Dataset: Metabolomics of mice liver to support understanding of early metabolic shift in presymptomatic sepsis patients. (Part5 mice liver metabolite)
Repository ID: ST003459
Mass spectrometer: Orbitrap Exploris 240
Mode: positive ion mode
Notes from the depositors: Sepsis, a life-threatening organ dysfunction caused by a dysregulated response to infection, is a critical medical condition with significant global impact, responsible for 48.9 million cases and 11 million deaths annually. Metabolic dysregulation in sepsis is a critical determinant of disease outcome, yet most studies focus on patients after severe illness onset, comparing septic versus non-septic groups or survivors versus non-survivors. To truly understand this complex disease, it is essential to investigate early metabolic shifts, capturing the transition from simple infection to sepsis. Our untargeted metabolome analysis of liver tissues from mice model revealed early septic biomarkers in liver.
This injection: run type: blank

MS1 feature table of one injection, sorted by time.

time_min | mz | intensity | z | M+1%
14.46 | 513.416 | 7.6e4 | - | -
14.46 | 553.116 | 7.3e4 | - | -
14.46 | 506.192 | 6.5e4 | - | -
14.47 | 294.920 | 3.8e5 | - | -
14.47 | 471.796 | 3.2e5 | - | -
14.47 | 507.793 | 3.0e5 | - | -
14.47 | 470.812 | 2.5e5 | - | -
14.47 | 521.773 | 2.3e5 | - | -
14.47 | 356.279 | 2.0e5 | - | -
14.47 | 168.102 | 7.1e4 | - | -
14.47 | 287.269 | 7.0e4 | - | -
14.47 | 337.932 | 6.2e4 | - | -
14.47 | 198.149 | 5.4e4 | - | -
14.48 | 230.890 | 7.3e4 | - | -
14.48 | 85.101 | 5.9e4 | - | -
14.49 | 256.300 | 6.5e4 | - | -
14.49 | 225.110 | 6.0e4 | - | -
14.49 | 319.284 | 5.9e4 | - | -
14.50 | 183.174 | 7.9e4 | - | -
14.50 | 760.463 | 7.7e4 | - | -
14.50 | 407.186 | 7.3e4 | - | -
14.50 | 97.101 | 7.2e4 | - | -
14.50 | 195.101 | 5.2e4 | - | -
14.50 | 193.970 | 5.2e4 | - | -
14.51 | 672.410 | 6.8e4 | - | -
14.51 | 440.268 | 6.6e4 | - | -
14.51 | 502.839 | 6.5e4 | - | -
14.51 | 328.012 | 6.0e4 | - | -
14.51 | 144.102 | 5.3e4 | - | -
14.52 | 285.206 | 7.1e4 | - | -
14.52 | 467.301 | 6.3e4 | - | -
14.52 | 213.185 | 5.6e4 | - | -
14.53 | 210.110 | 8.4e4 | - | -
14.53 | 143.107 | 5.9e4 | - | -
14.54 | 199.133 | 7.2e4 | - | -
14.54 | 631.393 | 7.2e4 | - | -
14.54 | 88.039 | 5.8e4 | - | -
14.54 | 288.290 | 5.8e4 | - | -
14.54 | 383.352 | 5.6e4 | - | -
14.55 | 804.490 | 7.0e4 | - | -
14.55 | 361.222 | 5.3e4 | - | -
14.55 | 352.160 | 5.0e4 | - | -
14.57 | 610.184 | 6.3e4 | - | -
14.57 | 196.126 | 5.9e4 | - | -
14.57 | 88.022 | 5.8e4 | - | -
14.57 | 121.954 | 5.4e4 | - | -
14.57 | 684.297 | 4.7e4 | - | -
14.58 | 609.881 | 7.5e4 | - | -
14.58 | 185.154 | 7.2e4 | - | -
14.59 | 268.227 | 7.5e4 | - | -
14.59 | 153.127 | 5.5e4 | - | -
14.59 | 119.085 | 4.9e4 | - | -
14.60 | 543.842 | 8.4e4 | - | -
14.60 | 106.086 | 6.8e4 | - | -
14.60 | 73.969 | 6.1e4 | - | -
14.60 | 133.959 | 5.4e4 | - | -
14.60 | 402.358 | 5.3e4 | - | -
14.60 | 517.779 | 5.1e4 | - | -
14.61 | 716.437 | 7.7e4 | - | -
14.61 | 187.133 | 6.4e4 | - | -
14.61 | 549.507 | 6.1e4 | - | -
14.61 | 256.300 | 5.1e4 | - | -
14.62 | 87.077 | 2.3e5 | - | -
14.62 | 237.185 | 7.5e4 | - | -
14.62 | 440.869 | 6.5e4 | - | -
14.62 | 591.496 | 5.7e4 | - | -
14.63 | 213.185 | 6.3e4 | - | -
14.63 | 423.275 | 5.7e4 | - | -
14.63 | 246.243 | 5.2e4 | - | -
14.63 | 152.107 | 4.9e4 | - | -
14.64 | 334.308 | 1.3e5 | - | -
14.64 | 123.055 | 7.1e4 | - | -
14.64 | 218.212 | 6.6e4 | - | -
14.64 | 337.272 | 6.1e4 | - | -
14.64 | 155.047 | 5.9e4 | - | -
14.65 | 343.296 | 7.8e4 | - | -
14.65 | 350.327 | 5.8e4 | - | -
14.66 | 431.777 | 7.7e4 | - | -
14.66 | 187.097 | 7.3e4 | - | -
14.66 | 448.350 | 6.0e4 | - | -
14.66 | 499.765 | 5.9e4 | - | -
14.66 | 88.022 | 5.5e4 | - | -
14.66 | 540.447 | 5.1e4 | - | -
14.68 | 244.227 | 7.1e4 | - | -
14.68 | 347.125 | 6.8e4 | - | -
14.68 | 237.221 | 5.1e4 | - | -
14.69 | 193.159 | 5.6e4 | - | -
14.70 | 253.946 | 7.3e4 | - | -
14.70 | 106.086 | 6.0e4 | - | -
14.71 | 168.102 | 5.7e4 | - | -
14.72 | 225.110 | 8.1e4 | - | -
14.72 | 380.301 | 6.3e4 | - | -
14.72 | 760.464 | 5.8e4 | - | -
14.72 | 337.932 | 5.8e4 | - | -
14.72 | 513.416 | 5.4e4 | - | -
14.73 | 517.778 | 7.5e4 | - | -
14.73 | 97.101 | 6.8e4 | - | -
14.73 | 143.107 | 6.7e4 | - | -
14.73 | 257.248 | 6.6e4 | - | -
14.73 | 342.337 | 6.0e4 | - | -
